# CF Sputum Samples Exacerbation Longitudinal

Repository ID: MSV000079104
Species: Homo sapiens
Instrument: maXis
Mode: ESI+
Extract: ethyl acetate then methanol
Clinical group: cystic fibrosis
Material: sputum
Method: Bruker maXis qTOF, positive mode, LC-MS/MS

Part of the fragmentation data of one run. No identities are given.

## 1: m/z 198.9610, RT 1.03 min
156.9626 100
174.9757 87
122.9496 66
158.9724 66
140.9610 50
138.9576 48
157.9647 43
176.9826 42
116.9325 41
120.9528 39
170.9620 35
194.9933 31
113.9653 24
92.0619 22
100.9353 22
139.9500 22
159.9784 21
125.0738 20
118.9311 19
153.9879 18
162.9790 18
150.9603 18

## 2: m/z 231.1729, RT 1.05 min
191.9401 100
194.9100 88
97.9954 81
155.9252 73
200.9493 65
164.9302 61
96.0824 60
171.9823 58
142.9823 55
167.0952 54
162.9053 53
109.0999 52
140.9231 52
124.9826 52
158.9306 51
110.0728 50
179.0561 50
187.9233 50
130.0683 49
134.9455 49
185.0278 48
191.9126 48

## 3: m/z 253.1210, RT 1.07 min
120.0829 100
216.9383 36
198.9246 32
218.9410 32
234.9469 30
235.9513 27
103.0527 23
134.9437 22
178.9310 18
199.9183 17
173.9270 17
174.9758 16
166.9177 15
98.0254 15
194.9064 15
190.0671 15
104.0562 15
201.9255 15
129.0715 14
117.0668 14
176.8976 14
152.0652 14

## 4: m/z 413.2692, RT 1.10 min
327.8174 100
334.8630 99
353.8799 97
316.8627 94
352.8954 89
310.9165 88
352.8691 88
199.0720 82
256.9351 75
292.9164 75
245.0057 75
172.0721 68
351.8814 68
249.1443 67
256.8809 66
170.0668 64
240.9171 64
368.8853 64
225.0473 62
303.1001 62
381.3621 61
144.1053 61

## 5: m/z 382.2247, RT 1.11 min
324.9016 100
313.2023 82
129.1034 81
308.7007 67
295.0808 66
297.0876 63
358.0493 63
356.8854 61
321.1887 60
127.0828 59
264.9495 59
240.0406 57
337.8856 57
141.1013 56
325.9248 54
364.1684 54
371.1363 54
322.9674 53
184.1058 52
265.9352 52
329.8890 52
375.1729 52

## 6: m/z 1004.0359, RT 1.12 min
944.0084 100
748.1479 21
807.1937 19
867.6082 19
791.1819 18
890.3000 17
850.5754 15
786.8216 15
677.3141 14
385.2116 13
945.1698 13
865.0659 12
896.6295 11
642.9302 11
777.0715 9
851.7076 9
945.0052 9
946.3143 9
946.9879 8
946.0016 7
660.5958 7
864.9781 7

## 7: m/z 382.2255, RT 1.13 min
129.1023 100
295.2024 74
317.2207 61
198.0848 60
204.1345 58
255.1009 44
251.9279 43
243.0067 41
253.9294 40
261.9325 40
286.8690 40
212.0996 39
295.9156 39
365.2135 39
271.0976 38
356.2379 38
127.0491 38
271.9404 36
325.0509 36
336.8986 36
360.8831 36
156.0818 35

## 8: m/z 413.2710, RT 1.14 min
370.8940 100
316.8513 47
182.0854 41
144.0098 41
313.1897 37
129.1025 36
209.0615 36
292.9020 36
343.8269 35
362.0219 35
288.2189 34
347.2192 34
232.9556 34
285.1121 34
368.8880 33
204.0759 32
210.7511 32
222.8939 32
229.1019 32
266.9910 32
289.8904 32
245.1677 31

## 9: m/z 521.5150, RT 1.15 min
442.4885 100
507.5016 72
442.9839 50
444.1366 45
284.0948 44
443.2437 43
410.0837 40
498.4994 40
357.1386 40
425.8467 40
298.2413 38
491.6691 38
433.4768 38
480.4639 38
244.0845 37
424.4828 37
255.1009 36
335.1293 36
403.2290 35
186.1285 34
415.9807 34
425.1145 34

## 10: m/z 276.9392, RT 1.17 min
134.9445 100
136.0778 74
180.9488 66
230.9295 63
162.9440 45
212.9481 40
198.9557 39
236.9467 35
199.1113 34
213.9244 34
194.9112 32
115.9733 31
198.1212 29
178.0429 29
254.0467 29
201.9209 27
221.9234 27
218.9184 26
206.9890 26
110.0707 25
120.0626 25
134.0730 25

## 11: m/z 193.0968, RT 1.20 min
158.9756 100
134.9437 70
122.9507 55
116.9313 55
140.9595 46
114.0630 44
110.9809 40
163.9892 40
146.0325 39
109.9956 36
134.0384 35
130.0615 34
120.9245 33
130.0252 33
156.9655 32
138.9559 31
105.9569 29
119.0171 28
176.9825 24
123.9657 24
176.1123 24
115.9819 23

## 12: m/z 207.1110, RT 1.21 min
134.9437 100
140.9603 77
158.9668 73
143.0751 68
98.9755 62
142.9751 61
113.9462 57
106.9672 54
126.0283 54
124.0854 53
122.9471 52
139.9995 52
146.0566 51
165.0358 51
155.9178 49
118.9650 48
159.0923 48
178.9176 48
118.0612 47
120.9507 45
152.9574 45
202.9431 45

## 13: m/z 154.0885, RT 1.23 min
116.9318 100
134.9416 51
126.0956 49
98.0944 35
133.9752 26
127.0940 25
127.9705 24
117.9318 17
137.9466 16
121.9860 14
124.0088 13
136.9457 11
137.8812 10
135.9391 7
138.0565 5

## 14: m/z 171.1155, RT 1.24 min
126.0920 100
116.9327 82
134.9422 70
133.9818 48
88.0208 18
115.0552 18
98.0995 17
142.9846 17
123.0434 16
124.9757 16
135.9476 16
98.0609 14
106.0409 14
163.9739 13
127.0998 13
148.9158 12
120.9748 12
152.9550 12
163.0640 12
118.9314 11
161.0412 10
128.9856 9

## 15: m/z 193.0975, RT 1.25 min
134.9441 100
116.9337 98
152.9602 80
119.0214 71
137.0878 71
128.9382 67
142.1292 65
176.9834 60
124.0033 58
124.1009 57
140.9632 55
178.9256 53
98.0589 50
109.0126 50
97.9958 48
165.9472 48
174.9764 48
156.9558 47
136.9457 46
136.9760 43
158.9693 43
156.9358 42

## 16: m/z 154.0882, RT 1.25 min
134.9430 100
116.9336 55
126.0919 50
124.0078 47
133.9811 39
93.9948 27
97.9899 27
142.0177 26
123.0456 25
112.0106 22
118.9455 21
120.0419 21
118.9194 15
118.9607 14
109.0022 12
118.9997 9
116.9849 9
126.9661 9
127.8850 8
135.1097 6

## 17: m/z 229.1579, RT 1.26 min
134.9397 100
212.9243 65
196.9213 56
194.9087 54
166.1037 49
162.9460 46
131.0735 43
193.9360 43
146.9165 42
157.9372 42
138.1290 41
171.9406 41
191.9415 41
147.9145 40
176.9617 40
200.9436 39
100.9313 38
113.9589 38
186.9657 37
188.9630 37
173.9349 36
109.9935 35

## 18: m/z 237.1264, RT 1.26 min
120.0826 100
134.9448 49
126.0992 30
182.9357 30
200.9502 24
218.9390 21
200.9309 21
103.0530 20
107.0505 20
197.9952 19
191.9473 18
234.9647 18
121.0684 17
172.9101 17
162.9587 16
166.0036 16
178.9165 16
98.0983 15
109.9893 14
161.9086 14
165.8995 14
148.0379 14

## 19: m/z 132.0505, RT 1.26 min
106.9661 100
128.9924 90
124.9724 86
124.0100 66
126.0955 66
98.0963 60
123.0434 55
120.9245 48
118.9259 47
117.0172 27
115.9647 21

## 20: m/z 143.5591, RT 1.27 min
126.0932 100
133.9800 44
88.9537 26
123.0445 22
97.9590 20
124.9734 16
141.0541 16
132.0503 14
105.0371 14
96.9623 14
122.0190 14
130.0615 14
134.9453 13
111.9095 12
125.0138 12
129.9798 12
99.9361 11
124.0033 10
115.9711 10
125.0516 9
116.9333 9
113.9653 8

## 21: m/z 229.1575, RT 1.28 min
116.0725 100
176.9802 63
155.9203 41
117.9448 41
192.9423 40
101.9476 39
174.9363 39
174.9679 39
202.9545 39
140.9666 38
122.9485 38
157.1378 38
160.9881 38
166.9923 38
168.0381 38
194.9092 38
200.9493 38
186.9575 37
124.0122 36
164.9208 35
173.9328 35
129.9685 35

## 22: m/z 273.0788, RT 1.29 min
209.0630 100
210.0650 68
126.0886 68
245.0858 64
124.0072 63
166.0538 59
158.9283 57
142.0168 55
195.1268 55
205.9053 52
98.9794 48
198.9316 47
150.0204 47
181.9921 45
208.9234 45
234.9583 43
160.9099 43
202.9517 43
186.9058 41
194.9517 40
226.9561 40
229.1561 40

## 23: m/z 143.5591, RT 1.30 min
126.0940 100
133.9794 72
124.9752 49
124.0078 48
123.0452 41
115.9690 39
88.9531 35
132.0487 33
97.9607 25
119.0149 22
134.9507 21
126.0596 21
106.9632 20
91.0577 19
141.0588 19
114.0396 19
89.9564 18
98.0609 17
106.0081 16
122.0189 15
127.0963 14
131.9613 14

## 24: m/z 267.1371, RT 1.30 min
120.0826 100
126.0953 55
110.0749 49
173.1248 49
129.1032 48
130.0865 40
134.9409 39
214.8766 36
223.9470 35
166.0909 33
117.1034 32
108.9565 31
172.8866 31
218.9398 31
148.0864 30
212.0185 30
244.9122 30
147.1216 30
168.0691 30
113.0027 30
150.0984 30
172.0502 30

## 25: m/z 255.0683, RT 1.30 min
142.0204 100
124.0082 82
236.9509 49
227.0716 38
183.9147 38
141.0068 36
198.9340 36
252.9495 36
116.9333 36
200.9295 35
160.0265 34
140.9217 33
209.0633 30
218.9380 28
221.9619 28
248.9402 28
216.9330 28
202.0765 27
150.0643 27
173.9270 26
250.8688 24
109.0770 24

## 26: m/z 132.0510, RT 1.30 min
124.9759 100
126.0926 77
88.9550 52
115.9626 39
127.0973 36
97.9577 35
120.9430 35
110.9746 28
123.0478 28
117.9297 27
116.9356 26
117.0582 25
97.0015 22
124.0100 12
106.9611 11
118.9303 9

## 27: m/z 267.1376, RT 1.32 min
120.0822 100
103.0546 60
130.0849 46
131.0530 42
166.0848 36
221.9471 34
134.9432 32
157.9297 30
123.0920 29
239.9358 29
194.9100 28
197.0637 28
155.0740 27
149.0567 26
118.0680 26
146.9961 26
141.1108 25
159.0070 25
191.9236 25
200.9267 25
232.9010 25
97.9919 24

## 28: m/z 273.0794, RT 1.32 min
124.0088 100
209.0625 91
134.9409 80
132.0505 67
140.9170 57
142.0176 51
129.1046 50
200.0605 50
143.0203 49
227.0728 46
160.0318 46
192.0091 38
164.0453 38
149.0567 37
147.9508 37
243.9415 36
140.0890 35
269.9275 35
245.0874 35
234.1266 34
110.9780 33
136.0110 33

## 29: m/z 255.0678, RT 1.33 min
142.0196 100
124.0072 96
227.0753 40
160.0282 36
234.9477 36
198.9298 33
166.0498 32
236.9483 31
199.9268 29
125.0150 27
165.9009 24
216.9287 24
110.0741 23
183.9121 23
237.9597 22
185.9157 21
239.9451 21
245.0871 21
183.1619 20
201.9223 19
102.0380 18
168.9253 18

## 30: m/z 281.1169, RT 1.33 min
120.0827 100
121.0846 25
166.0887 19
91.0545 17
136.0775 17
200.0662 16
172.0780 14
178.8937 13
251.9164 12
263.9064 12
165.9652 11
119.9634 11
121.9937 11
142.9489 11
133.0334 11
175.0821 11
215.8843 11
238.8919 11
98.9774 10
157.9172 10
263.0094 10
224.8936 10
